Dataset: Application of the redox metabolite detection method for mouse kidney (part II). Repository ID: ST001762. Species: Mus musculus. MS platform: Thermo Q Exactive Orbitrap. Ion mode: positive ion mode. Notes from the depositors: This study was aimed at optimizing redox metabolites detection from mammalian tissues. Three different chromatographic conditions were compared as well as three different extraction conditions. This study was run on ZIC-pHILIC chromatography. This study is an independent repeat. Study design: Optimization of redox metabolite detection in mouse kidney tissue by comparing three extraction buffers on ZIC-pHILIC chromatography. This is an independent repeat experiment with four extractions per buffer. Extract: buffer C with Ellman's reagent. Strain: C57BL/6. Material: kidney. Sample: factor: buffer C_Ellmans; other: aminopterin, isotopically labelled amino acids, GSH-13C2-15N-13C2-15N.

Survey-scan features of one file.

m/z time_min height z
402.169 7.63 3.0e5 -
213.123 7.63 2.6e5 -
150.076 7.63 2.4e5 -
403.172 7.63 1.8e5 -
449.040 7.63 1.7e5 -
118.123 7.63 1.5e5 -
222.043 7.63 1.2e5 -
424.151 7.63 1.0e5 -
296.073 7.63 9.6e4 -
126.091 7.63 9.0e4 -
191.111 7.63 7.1e4 -
198.043 7.63 6.5e4 -
329.061 7.65 4.1e5 -
260.160 7.65 2.3e5 -
262.122 7.65 1.7e5 -
230.113 7.65 9.1e4 -
201.087 7.65 7.0e4 -
274.103 7.68 2.7e5 -
351.043 7.68 1.3e5 -
132.065 7.68 1.1e5 -
383.192 7.68 6.9e4 -
313.176 7.68 6.7e4 -
256.092 7.70 5.0e5 -
331.161 7.70 2.0e5 -
314.182 7.73 5.7e5 1
132.102 7.73 4.9e5 -
276.144 7.73 3.6e5 -
123.040 7.73 2.1e5 -
171.076 7.73 1.9e5 -
188.176 7.73 1.3e5 -
345.166 7.73 1.2e5 -
134.081 7.73 8.9e4 -
148.025 7.73 8.4e4 -
301.083 7.73 8.0e4 -
260.124 7.73 7.4e4 -
221.113 7.73 6.6e4 -
287.221 7.73 6.3e4 -
413.983 7.75 8.2e5 1
419.991 7.75 6.2e5 1
421.085 7.75 5.8e5 -
177.087 7.75 3.2e5 -
122.081 7.75 3.1e5 -
420.198 7.75 2.4e5 -
339.264 7.75 2.3e5 -
246.108 7.75 2.2e5 -
231.170 7.75 2.2e5 -
262.128 7.75 2.0e5 -
242.114 7.75 2.0e5 -
235.128 7.75 1.9e5 -
343.197 7.75 1.9e5 -
435.965 7.75 1.3e5 -
302.135 7.75 1.2e5 -
412.182 7.75 1.2e5 -
495.085 7.75 8.1e4 -
276.048 7.75 7.8e4 -
399.347 7.75 7.6e4 -
84.044 7.75 6.8e4 -
144.065 7.78 7.3e5 -
406.182 7.78 1.8e5 -
303.155 7.78 1.5e5 -
238.092 7.78 1.5e5 -
242.065 7.78 1.2e5 -
251.000 7.78 1.2e5 -
530.275 7.78 1.1e5 -
142.050 7.78 1.1e5 -
230.121 7.78 1.1e5 -
609.097 7.78 1.1e5 -
126.055 7.78 8.5e4 -
130.123 7.78 6.0e4 -
773.028 7.80 3.4e5 -
751.046 7.80 3.4e5 1
697.211 7.80 2.5e5 -
235.169 7.80 1.7e5 -
402.144 7.80 1.4e5 -
433.035 7.80 1.3e5 -
300.155 7.80 1.2e5 -
270.106 7.80 1.1e5 -
260.074 7.83 5.4e5 -
305.142 7.83 4.4e5 -
162.135 7.83 3.0e5 -
190.144 7.83 2.0e5 -
373.119 7.83 1.7e5 -
374.192 7.83 1.5e5 -
116.053 7.83 8.6e4 -
162.096 7.85 4.6e5 -
795.009 7.85 1.7e5 -
173.092 7.88 5.6e5 -
393.094 7.88 2.7e5 -
85.028 7.88 2.2e5 -
86.060 7.88 1.5e5 -
220.081 7.90 7.3e5 -
244.129 7.90 7.0e5 -
362.969 7.90 4.8e5 -
383.094 7.90 2.8e5 -
200.164 7.90 1.8e5 -
243.108 7.90 1.6e5 -
415.979 7.90 1.6e5 -
120.056 7.90 1.4e5 -
102.091 7.92 4.1e5 -
100.112 7.92 3.6e5 -
277.199 7.92 2.5e5 -
737.987 7.92 2.2e5 -
330.008 7.92 2.0e5 -
696.022 7.92 1.9e5 -
252.090 7.92 1.8e5 -
203.066 7.95 7.1e5 -
314.171 7.95 2.9e5 -
207.098 7.95 2.2e5 -
319.150 7.97 2.3e5 -
610.184 7.97 2.0e5 -
161.831 7.97 2.0e5 -
162.395 7.97 1.9e5 -
161.130 8.00 3.5e5 -
288.144 8.00 2.5e5 -
233.149 8.00 2.2e5 -
195.102 8.00 2.0e5 -
134.027 8.00 1.9e5 -
231.134 8.02 3.1e5 -
810.132 8.02 2.5e5 -
70.065 8.02 2.0e5 -
103.039 8.02 1.9e5 -
658.986 8.05 7.3e5 -
162.100 8.05 5.8e5 -
136.062 8.05 4.9e5 -
332.170 8.05 4.3e5 -
219.134 8.05 2.8e5 -
317.171 8.05 2.4e5 -
359.204 8.05 2.3e5 -
178.107 8.05 2.2e5 -
538.163 8.05 2.2e5 -
364.153 8.05 1.8e5 -
211.947 8.05 1.7e5 -
434.335 8.05 1.6e5 -
716.007 8.05 1.4e5 -
295.165 8.05 1.3e5 -
289.139 8.07 6.5e5 -
246.145 8.07 6.5e5 -
323.012 8.07 6.4e5 -
274.187 8.07 4.4e5 -
155.107 8.07 2.0e5 -
253.103 8.07 1.7e5 -
70.777 8.07 1.7e5 -
704.579 8.07 1.6e5 -
793.593 8.07 1.4e5 -
70.777 8.07 1.4e5 -
325.143 8.07 1.3e5 -
144.102 8.09 7.7e5 -
680.967 8.09 5.2e5 1
272.999 8.09 4.0e5 -
120.011 8.09 2.8e5 -
702.948 8.09 2.1e5 -
148.097 8.09 2.0e5 -
270.108 8.09 1.8e5 -
660.981 8.09 1.7e5 -
382.001 8.09 1.4e5 -
79.750 8.09 1.2e5 -
415.979 8.09 1.2e5 -
346.161 8.09 1.2e5 -
371.962 8.09 1.0e5 -
334.140 8.12 7.2e5 -
370.172 8.12 6.4e5 -
365.143 8.12 5.5e5 1
229.957 8.12 5.0e5 -
303.118 8.12 4.4e5 -
203.103 8.12 4.0e5 -
277.175 8.12 2.9e5 -
364.063 8.12 2.8e5 -
112.076 8.12 2.3e5 -
302.087 8.12 2.0e5 -
322.997 8.12 1.8e5 -
603.217 8.12 1.4e5 -
431.141 8.12 1.4e5 -
257.076 8.12 1.1e5 -
294.108 8.12 1.1e5 -
120.089 8.12 9.7e4 -
101.060 8.12 6.7e4 -
388.154 8.14 4.5e5 -
565.056 8.14 2.8e5 -
289.150 8.14 1.6e5 -
134.027 8.14 1.3e5 -
302.135 8.14 1.3e5 -
98.984 8.14 9.8e4 -
156.102 8.14 9.7e4 -
147.029 8.14 8.2e4 -
117.102 8.14 7.1e4 -
566.000 8.17 3.0e5 -
155.045 8.17 2.1e5 -
344.090 8.17 2.0e5 -
292.115 8.17 2.0e5 -
510.049 8.17 1.7e5 -
131.081 8.17 1.7e5 -
807.573 8.17 1.6e5 -
388.173 8.17 1.6e5 -
321.092 8.17 1.4e5 -
237.196 8.17 1.2e5 -
305.170 8.17 1.1e5 -
241.154 8.17 1.1e5 -
682.964 8.17 1.0e5 -
189.123 8.17 9.9e4 -
399.347 8.17 9.1e4 -
